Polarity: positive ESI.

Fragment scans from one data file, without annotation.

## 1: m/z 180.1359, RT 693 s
m/e;RA
84.960;100
102.970;7
116.986;12
134.996;6

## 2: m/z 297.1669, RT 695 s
m/e;RA
105.070;14
133.065;7
165.048;100
166.051;4
297.169;14

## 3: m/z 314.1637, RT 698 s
m/e;RA
282.137;44
300.148;100
301.152;6
314.163;7

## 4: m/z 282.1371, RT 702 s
m/e;RA
77.910;23
81.069;37
84.960;48
90.975;25
151.811;25
162.921;27
210.087;51
235.907;38
236.921;63
249.916;24
250.178;100
254.931;46

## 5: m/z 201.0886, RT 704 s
m/e;RA
76.933;6
93.936;13
94.943;7
106.943;58
108.959;87
113.071;9
120.959;4
122.939;7
122.975;9
124.952;11
126.969;6
134.939;6
136.954;19
140.949;6
144.014;9
144.997;10
152.949;5
154.965;100
159.013;27
168.980;13
172.976;16
187.020;27

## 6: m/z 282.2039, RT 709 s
m/e;RA
250.178;100
282.204;58

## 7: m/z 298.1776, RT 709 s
m/e;RA
266.144;16
282.138;8
284.153;100
285.158;7

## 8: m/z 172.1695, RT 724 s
m/e;RA
80.945;6
96.963;11
116.966;6
130.982;10
144.997;7
156.997;7
158.017;14
159.013;100
172.170;8

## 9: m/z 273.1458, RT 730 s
m/e;RA
84.959;10
90.976;4
154.915;2
182.940;4
183.912;10
200.916;5
200.953;3
201.923;7
202.911;11
219.934;2
220.923;3
226.950;4
227.101;3
227.975;7
230.903;4
245.109;3
248.924;2
258.899;16
273.147;100

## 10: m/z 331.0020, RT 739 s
m/e;RA
98.984;100
174.992;9
176.989;18

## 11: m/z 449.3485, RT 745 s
m/e;RA
74.096;100
376.259;15

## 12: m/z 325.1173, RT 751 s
m/e;RA
56.965;11
84.959;4
130.984;7
148.994;15
167.004;7
269.055;8
279.021;13
280.998;6
297.031;100
298.033;12
298.168;4
299.011;15
311.042;11
315.042;36
316.044;5
